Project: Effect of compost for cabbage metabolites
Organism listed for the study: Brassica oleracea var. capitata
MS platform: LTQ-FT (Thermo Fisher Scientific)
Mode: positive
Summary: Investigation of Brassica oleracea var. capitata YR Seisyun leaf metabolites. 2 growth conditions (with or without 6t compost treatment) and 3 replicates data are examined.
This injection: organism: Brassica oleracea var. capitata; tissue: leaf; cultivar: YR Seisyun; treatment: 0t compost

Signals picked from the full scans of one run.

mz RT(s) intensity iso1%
378.040 2149 5.0e4 -
376.042 2155 5.2e4 19
677.374 2157 1.2e5 31
694.400 2157 9.8e4 34
379.038 2165 8.2e4 -
266.232 2165 6.0e4 -
378.040 2174 5.0e4 -
235.180 2176 4.4e5 21
376.042 2180 4.7e4 -
380.032 2184 1.7e5 20
469.353 2186 6.3e4 -
404.207 2188 1.4e5 27
266.231 2188 5.2e4 -
404.206 2190 1.4e5 28
387.180 2190 1.2e5 -
249.206 2190 7.4e4 -
266.232 2191 2.2e5 15
504.259 2193 5.8e4 -
378.040 2193 5.5e4 15
639.258 2193 4.2e4 -
253.089 2196 4.7e5 16
253.090 2196 1.4e5 -
253.085 2200 6.9e6 1
253.081 2200 1.2e6 16
254.089 2200 1.2e6 8
126.543 2200 1.8e5 -
254.085 2200 1.6e5 25
861.359 2200 7.9e4 59
727.363 2200 7.0e4 -
126.541 2200 4.7e4 -
505.164 2201 1.2e6 46
126.542 2201 1.9e5 -
126.543 2201 1.7e5 -
294.112 2201 7.6e4 -
253.078 2201 7.3e4 22
126.544 2201 6.9e4 -
254.091 2203 1.1e5 -
505.157 2203 1.0e5 -
505.171 2203 7.9e4 54
126.542 2205 1.4e5 -
126.543 2205 1.3e5 -
235.180 2208 3.8e5 -
235.177 2208 1.1e5 -
379.038 2208 7.2e4 -
377.041 2211 9.7e4 -
380.032 2215 1.7e5 -
378.039 2215 5.7e4 -
518.324 2217 1.2e5 -
379.038 2217 8.2e4 18
469.353 2218 6.7e4 -
235.180 2226 4.4e5 22
236.184 2228 9.3e4 -
476.277 2232 4.1e4 -
469.353 2238 5.8e4 -
376.043 2242 5.2e4 17
469.353 2245 5.7e4 -
236.184 2251 9.3e4 -
518.324 2253 1.4e5 18
235.180 2259 4.5e5 21
380.032 2260 1.7e5 23
469.353 2268 6.9e4 -
378.035 2284 5.8e5 -
236.184 2284 1.0e5 -
235.180 2294 4.6e5 18
253.086 2299 4.2e4 -
235.176 2315 7.6e4 -
235.180 2321 4.5e5 23
379.038 2321 8.6e4 -
540.946 2328 9.1e4 -
235.180 2340 4.5e5 -
381.035 2340 4.2e4 -
379.038 2342 9.6e4 -
235.180 2355 4.6e5 -
551.351 2355 4.7e4 -
380.032 2357 1.8e5 -
520.339 2357 6.0e4 31
378.035 2361 6.0e5 -
235.180 2363 4.7e5 -
236.184 2372 1.1e5 -
376.043 2382 4.9e4 -
378.035 2392 5.9e5 -
235.180 2392 4.7e5 -
377.041 2392 1.2e5 -
609.291 2392 4.6e4 -
520.339 2394 9.6e4 26
380.032 2402 1.8e5 -
379.038 2402 9.1e4 -
236.184 2405 1.0e5 -
469.353 2419 5.5e4 -
609.291 2419 4.5e4 -
415.209 2425 8.3e4 -
378.035 2428 5.7e5 -
236.184 2428 9.8e4 -
415.211 2430 3.0e5 14
1023.485 2430 7.8e4 57
415.200 2430 4.1e4 -
432.238 2432 4.1e5 22
380.032 2432 1.8e5 20
532.290 2432 1.3e5 37
236.184 2432 1.1e5 -
790.242 2432 9.6e4 42
846.443 2432 8.5e4 47
599.409 2432 7.7e4 35
698.535 2437 4.1e4 -
236.184 2439 9.6e4 -
338.341 2439 4.1e4 -
284.331 2441 3.3e5 22
377.041 2443 1.1e5 -
284.329 2443 5.2e4 -
378.035 2446 5.7e5 -
609.291 2448 4.3e4 -
380.032 2454 1.9e5 -
381.035 2462 4.2e4 -
778.539 2464 1.5e5 -
833.518 2464 9.8e4 -
338.341 2464 6.1e4 -
235.180 2468 5.2e5 21
378.035 2473 6.7e5 14
454.292 2477 1.0e5 24
779.542 2477 7.9e4 -
377.041 2479 1.3e5 -
376.042 2483 5.9e4 -
236.184 2490 1.1e5 -
850.544 2492 4.9e4 -
380.032 2494 1.8e5 -
834.521 2496 5.9e4 -
380.032 2504 1.8e5 21
496.340 2510 1.4e5 22
378.035 2511 6.1e5 -
338.341 2511 5.7e4 -
380.032 2523 1.9e5 -
378.035 2525 6.1e5 -
235.180 2531 5.3e5 -
379.038 2531 9.5e4 23
469.353 2531 5.2e4 -
380.032 2537 1.7e5 24
378.035 2572 6.1e5 -
235.180 2572 5.2e5 22
380.032 2572 2.0e5 -
376.043 2574 6.6e4 -
380.032 2584 1.9e5 -
236.184 2590 1.1e5 -
378.035 2594 6.4e5 -
540.612 2594 1.2e5 -
236.184 2596 1.1e5 -
380.032 2599 1.9e5 -
235.180 2609 5.2e5 -
609.291 2609 4.3e4 -
378.035 2621 6.4e5 17
376.043 2621 6.2e4 -
1018.595 2621 4.4e4 57
378.035 2631 6.3e5 -
380.032 2631 1.8e5 -
380.032 2649 1.9e5 23
380.032 2659 2.0e5 -
378.035 2673 6.8e5 -
380.032 2673 2.0e5 20
377.041 2673 1.3e5 -
236.184 2673 1.2e5 -
236.184 2683 1.2e5 -
379.038 2685 1.0e5 -
954.615 2685 9.6e4 60
376.042 2685 7.1e4 -
613.482 2692 9.5e4 -
380.032 2702 2.0e5 20
236.184 2704 1.1e5 -
378.035 2712 6.8e5 -
236.184 2712 1.1e5 -
235.180 2718 5.6e5 -
717.571 2730 4.5e4 -
236.184 2738 1.2e5 -
828.511 2738 7.5e4 42
756.554 2738 4.4e4 -
380.032 2743 2.0e5 -
716.567 2745 1.1e5 -
378.035 2755 6.9e5 -
236.184 2755 1.0e5 -
235.180 2768 5.8e5 -
236.184 2774 1.2e5 -
381.035 2776 4.3e4 -
378.035 2783 7.0e5 -
376.043 2783 7.1e4 -
378.035 2796 6.8e5 -
235.180 2796 5.4e5 -
380.032 2796 2.1e5 20
235.180 2809 5.6e5 -
381.035 2809 4.1e4 -
378.035 2824 7.2e5 15
235.180 2824 5.9e5 22
377.041 2824 1.3e5 -
540.612 2824 1.0e5 -
379.038 2837 9.2e4 -
378.035 2842 6.8e5 -
380.032 2844 2.1e5 18
376.042 2850 7.6e4 -
378.035 2851 7.1e5 -
235.180 2851 5.9e5 20
554.176 2855 6.7e4 -
378.035 2861 6.8e5 -
856.542 2861 5.7e4 31
235.180 2870 5.9e5 24
380.032 2872 2.1e5 18
1123.715 2873 4.4e4 -
235.180 2879 5.7e5 -
714.507 2881 4.9e4 -
693.421 2884 5.1e4 43
710.447 2884 4.1e4 40
378.035 2892 7.3e5 -
381.035 2893 4.2e4 -
380.032 2899 2.1e5 -
379.038 2903 1.0e5 -
380.032 2905 2.2e5 -
377.041 2905 1.5e5 -
236.184 2908 1.3e5 -
716.535 2910 4.5e4 -
378.035 2912 7.5e5 -
235.180 2912 5.9e5 21
716.567 2912 4.1e5 37
235.180 2921 6.1e5 -
378.035 2934 7.4e5 14
377.041 2934 1.3e5 -
236.184 2949 1.3e5 -
378.035 2951 7.6e5 13
376.042 2951 8.1e4 -
377.041 2956 1.4e5 -
1123.715 2958 4.8e4 -
377.041 2970 1.3e5 -
628.195 2970 6.8e4 -
381.035 2972 4.7e4 -
236.184 2979 1.4e5 -
378.035 2981 7.5e5 -
380.032 2982 2.2e5 -
377.041 2982 1.3e5 -
235.180 2987 6.2e5 23
1123.715 2987 5.0e4 -
769.486 2989 4.7e4 41
381.035 2993 4.6e4 -
764.531 2994 1.5e5 59
781.558 2994 1.2e5 -
585.451 2994 1.0e5 37
747.505 2994 4.5e4 48
780.515 2998 4.2e4 51
780.554 3000 2.4e5 -
235.180 3003 6.0e5 19
707.464 3007 6.3e4 -
986.605 3012 1.0e5 49
380.032 3013 2.1e5 21
1123.715 3015 4.9e4 -
378.035 3020 7.8e5 14
236.184 3022 1.3e5 -
381.035 3022 5.2e4 -
378.035 3026 7.7e5 -
732.544 3030 4.1e4 55
732.562 3032 8.3e5 42
732.529 3033 1.0e5 38
235.180 3039 6.1e5 6
377.041 3042 1.6e5 -
378.035 3044 8.0e5 14
235.180 3044 6.2e5 3
380.032 3060 2.3e5 22
738.479 3060 5.8e4 54
378.035 3062 8.0e5 -
236.184 3066 1.2e5 -
724.492 3066 8.4e4 -
377.041 3067 1.4e5 -
768.563 3067 9.1e4 50
382.029 3067 4.4e4 -
379.038 3074 1.2e5 -
235.180 3076 6.5e5 23
376.034 3076 1.5e5 -
796.521 3080 8.2e4 57
380.032 3084 2.5e5 -
378.035 3086 8.3e5 -
308.000 3086 4.4e4 -
732.562 3091 6.8e5 39
378.044 3093 4.7e4 27
1083.688 3097 4.7e4 -
308.000 3098 4.3e4 -
378.035 3100 8.6e5 14
377.041 3102 1.6e5 -
235.180 3106 6.5e5 23
376.038 3109 1.0e6 -
391.284 3109 6.1e4 -
382.029 3109 4.2e4 -
236.184 3111 1.4e5 -
780.527 3111 4.1e4 48
561.842 3113 4.2e4 -
391.284 3120 1.2e5 32
308.000 3120 5.0e4 -
381.035 3120 4.8e4 -
378.035 3121 8.7e5 15
235.180 3121 7.1e5 -
377.041 3121 1.6e5 -
796.521 3123 9.5e4 46
956.631 3130 8.1e4 55
1014.499 3135 4.2e4 75
236.184 3137 1.6e5 -
378.035 3140 8.6e5 14
842.673 3140 1.6e5 -
1139.654 3140 1.6e5 -
377.043 3140 1.4e5 -
236.184 3140 1.4e5 -
1141.659 3144 4.7e4 -
236.184 3145 1.3e5 -
843.676 3147 8.0e4 -
778.511 3149 4.3e4 58
235.180 3152 6.2e5 -
378.035 3157 7.5e5 -
236.184 3161 1.3e5 -
795.582 3161 4.6e4 -
607.266 3161 4.2e4 -
607.291 3164 4.8e5 39
794.578 3165 9.7e4 -
799.534 3165 4.8e4 -
495.114 3168 4.3e4 -
1140.657 3175 1.1e5 -
1123.680 3187 1.1e6 65
378.035 3187 7.5e5 -
702.214 3187 4.3e4 -
380.032 3189 2.2e5 19
236.184 3189 1.4e5 -
1123.606 3189 1.2e5 65
728.366 3189 4.6e4 -
1123.752 3189 4.5e4 -
816.657 3192 9.3e4 -
378.035 3195 7.3e5 -
235.180 3195 6.0e5 -
308.000 3195 4.1e4 -
726.360 3198 6.3e5 -
726.326 3202 7.6e4 -
726.344 3202 5.1e4 -
727.363 3203 2.3e5 -
817.660 3203 5.1e4 -
495.114 3205 5.1e4 -
378.035 3210 7.2e5 15
235.180 3210 5.7e5 -
493.117 3210 4.8e4 -
378.035 3221 6.4e5 -
235.180 3223 5.7e5 -
824.553 3225 1.3e5 52
1123.715 3227 7.7e4 -
829.508 3227 4.6e4 42
378.035 3228 6.9e5 -
236.184 3230 1.3e5 -
1126.689 3230 7.1e4 -
1105.668 3232 5.3e4 -
235.165 3235 6.9e4 -
235.180 3240 5.8e5 -
378.035 3242 7.0e5 -
377.041 3242 1.3e5 -
380.032 3246 2.1e5 -
236.184 3246 1.2e5 -
378.035 3248 6.6e5 -
380.032 3258 2.0e5 -
377.041 3263 1.2e5 -
766.547 3263 9.5e4 57
926.585 3274 6.0e4 50
378.035 3275 7.2e5 14
235.180 3277 6.1e5 2
236.184 3282 1.3e5 -
381.035 3286 4.3e4 -
379.038 3291 9.9e4 22
380.032 3293 1.9e5 -
842.673 3298 4.9e4 50
188.019 3298 4.1e4 -
188.016 3303 4.2e4 -
609.281 3305 2.7e6 27
376.038 3305 1.8e6 16
810.416 3305 9.2e5 89
235.180 3305 8.4e5 21
540.612 3305 7.2e5 71
380.032 3305 4.5e5 19
1101.700 3305 4.4e5 58
810.399 3305 1.7e5 83
810.374 3305 1.4e5 87
304.641 3305 9.1e4 -
625.276 3305 7.7e4 -
818.414 3305 7.1e4 87
188.020 3305 6.1e4 -
1361.765 3305 5.8e4 42
311.994 3305 5.3e4 -
304.634 3305 4.6e4 -
545.944 3305 4.1e4 -
311.001 3308 7.8e4 -
188.020 3308 4.8e4 -
236.184 3309 1.2e5 -
1360.764 3309 5.1e4 -
311.995 3311 1.8e5 16
609.269 3311 1.5e5 -
235.183 3311 7.2e4 -
609.238 3311 7.0e4 24
810.437 3311 6.2e4 89
1114.555 3311 5.6e4 108
810.339 3311 4.6e4 84
309.004 3313 9.6e4 -
235.179 3313 9.3e4 -
311.001 3314 1.1e5 -
304.643 3314 5.3e4 32
309.003 3316 7.4e4 7
307.998 3319 1.1e5 -
